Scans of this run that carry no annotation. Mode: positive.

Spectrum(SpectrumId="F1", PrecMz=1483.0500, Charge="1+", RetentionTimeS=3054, productMz=[723.6406,762.7427,760.7145,1424.2303,780.5704,721.6808,759.6719,751.8077,767.5737,761.5376,625.5165,720.6479,734.6041,908.9261,775.6307,722.6621,575.5607,724.7684,1117.4813,749.7281,776.8078,1447.2866,511.2092,725.7627,1116.5342,774.6630,1354.5823,737.7352,882.6777,945.8351,717.6630,498.4653,916.8334,744.8643,750.7333,845.7675], I=[100.0,91.2,89.1,64.6,55.1,53.4,44.4,37.5,37.1,35.5,32.6,30.8,24.4,24.3,23.8,22.6,22.0,19.0,17.7,16.6,13.1,13.0,12.1,11.7,11.6,11.4,11.1,10.7,9.7,9.6,9.3,9.2,9.1,8.9,8.8,8.6])

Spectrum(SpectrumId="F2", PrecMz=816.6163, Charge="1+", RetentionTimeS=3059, productMz=[758.6367,675.5724,631.6130,798.7062,184.0540,630.7375,756.6320,773.4707,757.8688,676.6842,759.4810,632.5836], I=[100.0,61.8,27.2,3.3,3.3,2.3,2.3,1.9,1.7,1.5,1.5,1.2])

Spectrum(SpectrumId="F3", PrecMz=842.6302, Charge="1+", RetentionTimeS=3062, productMz=[657.6465,784.6379,701.6454,656.6549,655.7288,183.9971,783.5464,824.7297,782.6372,744.7445,586.3771,207.0730,658.5537,629.6400], I=[100.0,31.2,28.0,16.4,11.8,9.3,9.0,4.5,3.0,1.7,1.5,1.5,1.5,1.4])

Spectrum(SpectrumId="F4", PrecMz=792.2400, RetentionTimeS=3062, productMz=[184.0643,651.6375,650.6318,185.0901,551.3974,606.6675,550.3781,649.6417,552.4927,773.6908,481.3978,748.5869,186.1282,480.4383,774.7264], I=[100.0,58.9,30.7,16.3,8.7,5.8,5.3,2.4,2.3,2.0,1.9,1.6,1.5,1.3,1.3])

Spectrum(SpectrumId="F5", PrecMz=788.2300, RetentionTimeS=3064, productMz=[745.5203,647.5970,603.6017,184.0287,185.0212,186.0336,371.1556,355.1260,445.2411,665.7212,770.6665,648.3995,728.5798,429.2252,746.5824,646.6493,187.0702,729.6838,625.6494,690.6005,769.6410,604.4771,164.1087,267.0680], I=[100.0,95.0,43.2,39.6,12.7,9.5,7.3,5.0,4.3,4.2,4.2,3.6,2.9,2.6,2.3,2.0,1.8,1.5,1.5,1.5,1.4,1.3,1.0,1.0])

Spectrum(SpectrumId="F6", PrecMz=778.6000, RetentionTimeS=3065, productMz=[637.5730,720.6566,184.0034,760.6969,719.6202,735.6106,623.6261,649.9094,420.4050,593.6213,638.7211,650.6998,679.5327,761.6172,715.8324,742.7955], I=[100.0,14.2,11.0,7.4,6.0,5.3,2.3,2.2,1.5,1.4,1.2,1.2,1.2,1.1,1.1,1.1])

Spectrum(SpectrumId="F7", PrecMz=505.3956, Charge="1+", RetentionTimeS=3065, productMz=[487.4258,460.3324,417.1176,445.4084,442.3056,283.1826,459.4334,184.1498,282.0974,447.3677,185.0413,469.5169,281.1347,347.1988,461.1188,427.3980,404.1210,463.1120,414.9644,309.2303,137.1586,285.2675,183.1690,343.0555,266.2678,359.4043,315.0825,233.2008,405.4344,431.5113,294.2466,319.2530,348.3174,123.0208,403.3474,272.1577], I=[100.0,47.6,20.4,20.0,12.3,12.2,11.9,10.9,9.8,9.0,8.1,8.1,7.6,7.1,6.8,6.2,6.0,5.6,5.4,4.9,4.6,4.5,4.4,4.3,3.9,3.9,3.8,3.7,3.7,3.7,3.4,3.4,3.4,3.3,3.2,3.1])

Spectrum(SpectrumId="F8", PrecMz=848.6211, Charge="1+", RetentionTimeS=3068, productMz=[830.7418,788.6415,789.5513,663.7358,184.0284,651.7595,790.6650,478.4383,831.7616,476.4543,609.6025,707.5886,566.3456,785.7605,780.7065,532.3941,488.4238,300.0381,772.6906,803.8539,656.8081,774.7385,758.2177,768.1863,692.5907,605.7291,813.6835,661.5844,665.7695,649.6729,804.6313,812.7129,591.5053,718.6572,730.5446,564.2518], I=[100.0,64.6,58.4,55.0,41.8,41.6,31.2,28.3,25.3,24.4,23.5,21.0,20.1,19.6,16.5,14.5,14.1,13.9,13.9,12.9,11.3,11.2,10.9,10.4,9.6,9.5,9.0,8.8,8.7,8.6,8.4,8.3,7.7,7.1,7.1,7.0])

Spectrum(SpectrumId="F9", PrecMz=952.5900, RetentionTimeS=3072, productMz=[355.1896,934.8810,429.1591,889.3713,445.1939,371.1654,519.2485,651.1704,918.7427,281.1649,935.7625,341.0981,670.4468,933.9747,526.3309,807.6604,267.0005,894.8976,250.9678,558.4327,206.9766,357.2056,639.4163,623.5312,356.0067,607.7041,544.3755,851.8798,684.7444,460.1970,645.4324,896.9255,806.5859,669.3826,352.3016,465.5439], I=[100.0,75.7,63.3,56.7,46.8,44.5,24.7,21.1,20.5,19.7,17.6,17.0,15.9,15.0,13.1,12.4,12.2,11.7,11.7,11.5,11.4,10.8,10.7,10.3,10.2,10.1,9.9,9.8,9.7,9.6,9.4,8.9,8.7,8.6,8.2,7.9])

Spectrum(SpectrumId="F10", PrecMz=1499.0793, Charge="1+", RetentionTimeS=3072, productMz=[742.6787,780.6101,597.5610,683.5144,559.5322,772.6579,721.5905,734.7128,782.8183,768.6881,465.4326,749.5121,720.7256,758.6414,733.6289,1441.2705,732.7037,810.8479,809.7755,1134.2571,965.8414,922.7451,743.5385,781.8369,781.2262,731.9820,1465.5488,1393.7926,1427.3987,691.5796,747.8829,722.4390,709.6243,1138.9111,783.8110,1041.0779], I=[100.0,90.5,20.8,15.2,14.8,14.0,10.0,8.1,5.6,5.1,4.5,4.0,3.9,3.9,3.6,3.4,3.3,3.1,3.0,2.9,2.6,2.6,2.6,2.6,2.6,2.3,2.2,2.1,2.1,2.1,2.1,2.0,1.9,1.8,1.7,1.7])

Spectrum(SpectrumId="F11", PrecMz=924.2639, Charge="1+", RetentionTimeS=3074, productMz=[889.3751,429.1758,888.7130,355.1788,341.0583,445.1678,371.1400,906.3566,519.2728,907.9926,266.9719,325.1855,297.1434,873.4144,563.9603,722.6700,286.2085,623.3637,633.6639,526.5541,880.3209,514.2817,356.0183,221.0300,364.1952,748.7377,651.1902,792.5033,667.2214,872.7074,863.1902,713.3914,255.7620,887.0686,404.2938,804.8539], I=[100.0,74.3,42.1,35.3,22.6,20.8,19.3,19.1,16.6,14.9,10.6,9.9,8.2,8.0,7.7,6.1,6.1,5.8,5.7,5.4,5.3,5.0,4.9,4.8,4.3,4.0,4.0,4.0,3.9,3.8,3.8,3.7,3.6,3.5,3.4,3.4])

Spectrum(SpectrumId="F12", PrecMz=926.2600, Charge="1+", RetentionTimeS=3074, productMz=[891.2987,355.1888,909.0338,429.1752,888.9073,283.1583,356.1118,370.0212,690.7073,373.0835,267.0894,665.8698,504.1881,431.1736,446.2278,345.2628,357.1504,759.5436,371.2915,278.1172,505.0132,850.5758,780.7087,281.2958,764.8442,422.3376,827.6659,430.3390], I=[100.0,27.9,20.2,18.8,18.2,16.9,14.1,13.0,10.9,10.7,10.2,9.1,8.3,8.3,8.3,7.7,7.5,7.5,7.1,4.7,4.7,4.4,4.2,3.7,3.7,2.8,2.4,2.1])

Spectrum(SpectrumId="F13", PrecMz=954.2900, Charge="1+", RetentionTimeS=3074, productMz=[891.2612,431.2130,429.1577,355.1575,281.1260,356.1293,612.8483,446.4116,371.2002,357.2860,447.2019,373.2306,341.0275,342.1437,445.2111,430.1945,264.2628,372.1426,653.3857,505.3000,268.0115,630.7086,325.9713,299.0521,595.6005,252.0066,935.5674,669.0367,464.3418,343.0298,890.0763,770.6926,713.1199,416.2756,327.0345,370.2037], I=[100.0,64.6,59.1,54.7,37.5,23.8,23.6,23.4,21.8,21.6,21.4,19.2,18.1,17.9,17.8,15.7,15.4,15.4,13.1,12.5,11.5,11.1,10.2,9.8,9.8,9.7,8.4,7.5,7.2,6.9,6.6,5.9,5.7,5.5,5.3,4.8])

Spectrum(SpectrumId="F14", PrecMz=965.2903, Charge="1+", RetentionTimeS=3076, productMz=[782.6776,948.0645,835.8992,823.9608,875.7134,936.8027,905.9996,901.8390,840.7335,687.7231,948.9789,683.5151,930.0541,243.8513,625.4135,312.3481,311.1996,796.7804,748.4835,362.1187,947.4382,877.9294,743.7983,565.3671,883.7889,703.6282,326.0695,557.4606,707.5479,492.5179,332.1803,365.3497,521.2512,729.5306,888.7596,932.6649], I=[100.0,65.0,23.4,22.4,21.3,18.0,17.2,16.5,16.3,15.7,15.5,15.1,13.4,13.2,13.0,11.9,11.6,11.3,10.5,10.5,10.3,10.0,9.8,9.7,9.6,9.6,9.2,9.0,8.7,8.3,8.2,7.6,7.4,7.4,6.9,6.9])

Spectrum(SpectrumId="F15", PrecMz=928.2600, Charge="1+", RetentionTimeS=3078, productMz=[893.2737,430.2438,431.2316,432.0360,892.1954,429.1945,357.1582,910.8142,868.7552,586.9342,433.1929,578.6293,894.4650,869.8267,470.5487,604.8829,358.3305,355.1277,504.3152,359.1292,282.9577,373.1387,671.3466,594.3784,341.0962,445.4285,248.1852,344.0944,796.6185,811.8711,877.0195,267.0755,506.3906,264.8640,891.4045,654.4067], I=[100.0,26.8,22.0,16.9,16.6,14.2,12.7,12.1,11.6,11.4,10.9,10.1,8.5,8.4,8.1,7.0,6.9,6.5,5.7,5.7,5.4,5.1,5.1,4.8,4.2,3.9,3.8,3.8,3.8,3.7,3.6,3.4,3.2,3.2,3.1,2.5])

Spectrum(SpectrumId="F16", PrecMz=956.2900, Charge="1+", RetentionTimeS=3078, productMz=[893.1996,431.1285,357.1344,356.1007,264.2719,433.0460,630.7014,342.0649,655.5673,613.7217,448.2102,430.2621,371.1476,631.8207,355.1758,444.5412,447.1060,792.4698,938.7999,446.1168,373.2474,374.0675,632.6844,270.1203,505.9878,907.3265,891.3353,299.9502,282.9227,876.4709,530.4053,280.9419,372.2418,268.9403,344.0847,671.8349], I=[100.0,56.4,49.9,46.3,42.0,39.8,39.8,31.4,28.2,27.3,26.7,26.0,25.9,24.7,23.5,22.5,20.9,19.3,18.4,18.0,16.3,15.8,15.4,15.0,14.6,14.5,14.2,14.1,13.8,13.4,13.3,13.2,12.9,12.2,12.1,11.9])

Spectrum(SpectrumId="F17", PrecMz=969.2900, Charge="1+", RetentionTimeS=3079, productMz=[876.0358,687.9622,254.0754,951.6749,910.7067,652.7106,625.7446,786.8419,361.0210,789.7281,573.4551], I=[100.0,78.6,67.5,67.5,61.8,49.7,48.4,43.4,40.7,19.9,17.6])

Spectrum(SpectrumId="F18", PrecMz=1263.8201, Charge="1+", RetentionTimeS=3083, productMz=[956.9268,954.9246,956.2289,793.8577,844.6257,972.8406,794.7942,1204.3938,631.7296,612.7571,632.8423,1232.3079,647.9155,960.2257,758.3845,1250.6150,982.9023,525.1092,1033.9320,973.5560,720.7056,1103.0590,780.7147,542.3025,499.3780,494.5005,971.6730,784.8298,970.0118,1247.0811,637.3135,808.8584,1231.0986,927.9752,724.8485,1163.9452], I=[100.0,49.2,49.2,36.8,32.0,28.1,27.8,24.5,22.8,16.0,15.9,14.8,13.8,13.3,13.2,12.4,12.3,12.2,12.2,12.1,11.6,11.2,10.1,9.9,9.7,8.5,8.5,8.4,8.3,8.0,8.0,7.6,7.4,7.0,6.5,6.2])

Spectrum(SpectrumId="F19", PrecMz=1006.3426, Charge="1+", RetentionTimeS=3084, productMz=[989.9222,988.9471,657.0010,679.5088,675.3687,926.9318,586.7844,876.5684,520.5352,701.0709,648.5825,405.3225,768.7548,945.9116,928.8872,843.8937,677.4733,470.4650,948.9891,888.9969,970.8319,979.9053,519.3675,465.3852,833.7289,511.5318,554.4852,429.4501,748.5555,791.5852,867.5651,824.5189,702.6793,727.6954,689.6604,483.4472], I=[100.0,83.2,48.8,48.1,45.8,40.4,37.7,35.5,33.9,32.5,31.1,29.6,29.4,29.1,26.1,25.5,25.0,24.5,22.5,21.6,21.3,20.8,20.7,19.8,19.3,18.8,17.3,15.1,14.9,14.6,13.4,12.9,12.7,12.5,12.2,10.6])

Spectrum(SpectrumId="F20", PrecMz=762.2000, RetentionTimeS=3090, productMz=[184.0721,185.0758,186.0766,621.4827,187.0799,124.9991,164.0077,719.4642,357.0673], I=[100.0,32.6,21.4,4.0,3.6,1.7,1.7,1.4,1.1])

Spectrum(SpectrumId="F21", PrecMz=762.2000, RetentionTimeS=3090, productMz=[184.0275,184.9889,373.0865,185.9819,371.0748,357.0416,355.0308,621.5219,719.5120,356.0459,372.0687,577.5735,267.0288,431.1397,187.0655,447.0973,744.6962,445.1458,268.9729,429.1826,267.9078,446.2331,743.6261,505.4059,375.0908,430.0967,378.2469,703.6510,376.3661,281.1701,341.0805,702.6383,448.2304,281.9713], I=[100.0,34.2,25.6,25.3,24.6,23.6,23.0,14.8,14.2,14.0,13.7,7.6,5.3,4.9,4.2,4.1,3.9,3.4,3.0,2.5,2.2,1.9,1.5,1.4,1.4,1.4,1.3,1.3,1.3,1.3,1.2,1.2,1.1,1.0])

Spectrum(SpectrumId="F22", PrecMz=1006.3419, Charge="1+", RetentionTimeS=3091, productMz=[988.8489,987.8408,712.5559,705.7390,671.5823,432.2935,932.1821,610.3914,614.6131,947.2426,881.6488,882.9674,478.1909,949.6261,960.2622,623.4666,865.5894,299.1921,835.7488,707.1560,618.3928,774.9662,823.7410,928.3829,736.8059,642.6971,546.7155,629.4455,720.6261,612.2307,654.5402,657.7927,841.2947,798.5436,868.9751,687.7257], I=[100.0,86.0,71.4,57.4,54.4,51.0,47.0,43.0,42.2,39.0,37.6,35.7,35.1,33.6,33.3,32.4,31.9,31.2,31.0,30.5,30.4,30.3,29.8,28.8,28.1,28.0,27.8,27.2,26.9,25.1,24.5,24.5,24.3,23.6,22.9,22.6])

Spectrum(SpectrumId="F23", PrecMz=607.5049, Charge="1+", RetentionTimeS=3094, productMz=[279.2601,551.3922,589.6764,261.3155,590.5852,309.3228,277.2645,293.3605,265.3014,225.1334,267.2064,211.1893,227.2265,291.2725,215.2265,135.0571,157.1475,533.4423,173.1640,171.1171,161.1120,197.1485,185.1556,397.4678,549.7285,553.6506,519.4935,143.1006,195.1394,219.2379,163.1091,239.2424,141.0786,280.1856,159.1050,283.3037], I=[100.0,29.2,14.6,5.2,4.6,4.3,4.1,4.1,3.8,3.7,3.4,3.4,3.3,3.3,3.2,3.1,2.9,2.6,2.6,2.4,2.3,2.2,2.2,2.1,2.1,1.9,1.9,1.9,1.8,1.8,1.8,1.7,1.7,1.7,1.7,1.6])

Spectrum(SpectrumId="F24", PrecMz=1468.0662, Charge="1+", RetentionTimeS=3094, productMz=[734.6019,748.6749,721.7264,720.6169,747.5710,735.6958,761.7699,732.7006,733.6058,722.7047,762.7544,759.7205,1409.0980,736.5471,760.5519,746.7130,822.0399,1327.0780,886.9529,903.7017,861.8181,1263.0214,1367.2666,749.6927,707.5551,706.6366,774.4784,819.8704,917.8165,948.0144,930.8202,1161.1610,776.7621,931.7305,694.6818,1285.2179], I=[100.0,52.6,49.2,44.9,44.2,43.8,35.1,32.0,29.9,20.3,20.0,19.6,19.4,19.1,17.1,15.6,13.6,11.5,10.5,10.3,10.3,10.2,10.1,9.6,8.3,8.3,8.3,8.3,8.2,8.0,7.4,6.8,6.2,6.1,5.9,5.7])

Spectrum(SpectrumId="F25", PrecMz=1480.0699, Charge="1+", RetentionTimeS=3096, productMz=[759.7390,721.6692,720.5539,760.6980,722.7084,758.6761,773.5702,735.6134,774.6667,736.6528,1421.1014,904.7932,942.7916,733.6598,734.6665,746.6475,905.8195,943.5995,772.7640,748.7793,942.1293,732.5913,747.7518,845.8466,903.1577,1297.2374,1172.8494,844.6057,761.6431,690.5106,1171.9628,903.7799,730.8163,1095.2531,944.9501,806.8197], I=[100.0,79.2,72.8,68.1,60.9,45.0,15.9,14.6,10.7,9.2,8.9,8.5,7.5,5.3,4.8,4.4,4.0,3.9,3.8,3.7,3.7,2.9,2.8,2.5,2.3,2.2,2.1,1.8,1.7,1.7,1.5,1.5,1.5,1.4,1.4,1.3])

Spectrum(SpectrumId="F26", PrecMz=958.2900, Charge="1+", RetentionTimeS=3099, productMz=[940.8240,894.9707,433.1915,432.1576,431.1296,433.9661,430.1942,429.1912,356.1873,754.7800,372.0026,899.9089,359.1473,348.1866,645.5229,742.7886,912.7339,374.2592,343.1073,776.4438,615.7831,345.1955,561.5044,623.8046,655.7981,375.1318,813.4656,913.8190,300.0876,268.8337,357.0577,373.2143,626.5468,478.4548,525.2775,417.0229], I=[100.0,99.2,74.6,43.9,40.9,38.8,34.3,33.8,25.4,23.7,22.5,21.5,21.4,21.1,19.1,18.9,16.6,16.5,15.8,15.2,15.0,14.9,14.1,14.1,13.7,13.3,13.1,13.0,12.8,12.4,12.1,12.1,12.0,11.8,11.5,11.5])

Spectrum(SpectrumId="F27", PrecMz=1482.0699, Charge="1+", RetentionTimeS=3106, productMz=[184.0723,1297.0314,185.0756,186.0759,124.9996,1151.5380,1258.3752,1263.2949,1177.4219,1244.4385,1236.2892,648.1171,168.1987,1108.5618,161.8355,718.9032,125.9112,1212.6901,90.8956,93.8806,95.9159], I=[100.0,18.6,18.2,9.6,7.4,5.6,5.6,5.3,5.2,4.4,4.3,4.2,4.1,4.1,3.9,3.9,3.8,3.5,3.5,3.4,3.0])

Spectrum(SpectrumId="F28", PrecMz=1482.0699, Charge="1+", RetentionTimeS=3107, productMz=[760.7047,721.7217,722.6021,761.6296,735.7118,734.6288,723.6498,762.8665,759.7594,748.6487,747.7359,733.5299,758.8690,749.7258,736.6920,774.7567,1423.2251,1172.7512,624.7814,692.8087,720.8602,601.6138,790.7448,732.7754,944.9408,683.6192,775.6478,724.7239,807.9777,906.4075,1175.1449,677.4797,943.7085,930.8215,792.8231,746.9739], I=[100.0,63.3,52.5,41.7,38.4,34.9,33.9,30.3,26.4,26.2,22.9,22.6,18.7,17.2,13.6,13.4,13.3,8.2,7.4,7.3,7.3,7.1,7.0,6.9,6.7,6.6,6.5,5.9,5.9,5.8,5.7,5.4,5.4,5.3,5.0,5.0])

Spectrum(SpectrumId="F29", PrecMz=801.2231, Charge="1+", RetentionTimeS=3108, productMz=[183.9886,782.5828,659.5690,757.5718,783.6034,758.5554,741.5858,742.5691,660.6378,388.2952,382.2316,414.2948,678.5850,743.5902,185.0352,389.2980,677.6042,413.3512,415.2991,615.6520,740.5786,561.2363,412.4181,616.6937,629.6610,784.5842,756.6021,617.6016,744.6238,387.4104,759.7112,745.6610,633.6582,602.5781,522.4249,604.5469], I=[100.0,63.1,52.3,41.3,40.0,33.0,31.1,30.3,23.5,21.5,20.0,14.6,14.4,13.7,9.0,8.6,7.8,6.8,6.0,5.0,4.9,4.9,4.8,4.7,4.7,4.6,4.3,3.9,3.8,3.7,3.3,2.8,2.8,2.8,2.7,2.7])

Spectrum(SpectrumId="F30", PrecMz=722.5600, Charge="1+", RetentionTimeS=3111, productMz=[184.0722,185.0758,186.0765,124.9990], I=[100.0,24.1,10.6,2.6])

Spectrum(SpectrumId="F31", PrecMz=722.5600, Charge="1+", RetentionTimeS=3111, productMz=[184.0175,185.0065,186.0096,598.5457,364.3301,362.2092,704.4760], I=[100.0,30.5,12.5,5.7,2.9,2.4,1.5])

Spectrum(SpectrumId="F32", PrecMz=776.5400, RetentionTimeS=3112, productMz=[391.2955,390.3035,392.2654,758.6063,386.2830,387.2943,385.2965,757.6429,184.0416,607.5438,496.3791,635.6060,524.4642,292.2507,393.1259,293.2847,389.3586,717.6768,776.5421], I=[100.0,69.5,50.9,37.2,34.0,21.0,18.2,10.3,5.5,5.2,5.0,3.1,1.7,1.5,1.4,1.3,1.2,1.2,1.1])

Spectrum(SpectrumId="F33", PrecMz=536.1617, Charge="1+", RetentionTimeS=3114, productMz=[299.0604,281.0499,149.0442,415.0349,344.9748,359.0270,221.0833,167.0546,223.0624,341.0165,326.9642,239.0938,225.0418,147.0650,355.0685,503.1061,283.0287,399.0039,297.0811], I=[100.0,79.2,59.5,41.7,26.5,15.8,13.1,13.0,10.7,10.6,7.8,6.1,5.2,4.7,2.8,1.5,1.3,1.2,1.0])

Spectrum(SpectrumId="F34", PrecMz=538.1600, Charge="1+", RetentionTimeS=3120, productMz=[149.0441,301.0573,299.0602,283.0470,281.0498,346.9722,300.0609,282.0501,151.0408,167.0545,417.0327,344.9738,361.0243,150.0429,221.0830,345.9743,328.9615,225.0428,343.0135,223.0661,147.0648,239.0936,169.0509,227.0374,359.0268,360.0281,341.0153,222.0838,326.9609,241.0906,327.9640,415.0326,416.0362,342.0180,226.0414,285.0273], I=[100.0,82.3,69.8,63.3,53.3,40.4,32.9,25.0,24.9,20.8,20.5,17.0,13.1,12.8,12.6,11.6,11.3,10.0,9.1,8.2,6.0,5.4,5.0,4.5,4.4,4.4,4.3,4.0,3.8,3.5,3.3,3.3,3.2,3.2,3.0,2.7])

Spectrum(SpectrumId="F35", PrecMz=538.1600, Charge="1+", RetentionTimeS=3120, productMz=[521.1415,505.1325,283.0558,281.0506,521.7517,282.0592], I=[100.0,39.9,11.8,8.3,4.8,4.2])

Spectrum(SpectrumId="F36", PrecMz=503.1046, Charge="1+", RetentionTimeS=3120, productMz=[149.0442,299.0604,281.0500,344.9747,415.0349,221.0834,167.0545,359.0272,341.0165,326.9641,239.0937,147.0650,264.2675,225.0411,283.0294,399.0056], I=[100.0,71.6,56.2,47.7,36.6,21.3,20.1,20.0,12.5,10.9,9.7,6.8,6.2,2.0,1.7,1.5])

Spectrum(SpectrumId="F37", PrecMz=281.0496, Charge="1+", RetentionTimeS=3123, productMz=[263.2546,245.2484,264.2362,235.1880,207.0541,151.1631,205.1883,219.2556,265.1401,83.1065,267.1960,225.1588,221.2607,193.1824,111.1412,211.2154,223.1686,123.1283,99.1006,177.1866,163.1243,266.0887,154.0352,199.2189,119.1236,143.1016,97.1077,101.0228,169.0993,239.2222,237.1355], I=[100.0,31.4,23.2,19.0,15.1,9.7,9.4,9.3,9.3,9.2,8.6,8.4,8.0,7.5,7.5,7.1,6.5,5.9,5.4,4.2,4.1,3.1,2.9,2.7,2.7,2.4,2.3,2.1,1.7,1.6,1.5])

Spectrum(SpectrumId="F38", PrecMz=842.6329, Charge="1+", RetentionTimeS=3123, productMz=[784.6681,657.6544,701.6992,783.5853,656.6704,655.7201,782.6377,824.6166,184.0252,658.6271,659.6188,785.6395,823.9207,702.5446,825.6127,544.5263], I=[100.0,86.4,21.8,20.1,10.2,8.6,7.9,6.3,4.8,3.0,1.6,1.6,1.2,1.2,1.1,1.0])

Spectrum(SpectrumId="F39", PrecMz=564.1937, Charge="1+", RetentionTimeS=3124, productMz=[546.5587,519.2383,346.3339,547.3513,445.1318,545.5916,183.9839,475.9324,282.1815,265.2199,423.4027,239.2858,487.4727,321.2838,534.4027,135.0886,313.3487,308.2906,233.2312,362.2971,528.5675,466.3044,464.5356,307.3678,264.2862,267.2657,504.4970,210.1299,211.1918,477.5536,529.3510,219.2747,395.9035,502.5327,417.3942,173.0911], I=[100.0,40.9,31.0,30.4,25.9,25.8,19.5,14.5,11.7,10.6,9.9,9.6,8.8,6.7,6.6,6.2,5.7,5.7,5.6,5.5,5.3,4.5,4.4,4.3,4.1,4.0,3.8,3.7,3.6,3.5,3.4,3.2,3.2,3.2,3.1,3.1])

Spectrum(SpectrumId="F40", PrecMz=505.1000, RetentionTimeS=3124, productMz=[149.0440,417.0331,301.0571,299.0604,283.0469,281.0497,346.9724,151.0410,300.0605,344.9749,167.0542,221.0832,343.0139,361.0227,150.0428,415.0285,282.0498,359.0325,222.0851,328.9607,416.0365,342.0179,241.0419,240.8670,181.1887,100.8515,160.2043,498.3394], I=[100.0,71.9,51.9,41.3,35.9,34.7,29.7,26.8,16.5,16.3,15.0,14.9,14.8,14.0,12.7,11.3,10.4,9.2,8.7,8.0,7.5,5.8,5.6,5.3,5.0,5.0,4.9,4.4])

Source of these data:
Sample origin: Mus musculus
Acquired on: LTQ Orbitrap Velos
Sample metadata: method: lipidomics LC-MS/MS positive mode, LTQ Orbitrap Velos; material: lung; time: 4 days
Project: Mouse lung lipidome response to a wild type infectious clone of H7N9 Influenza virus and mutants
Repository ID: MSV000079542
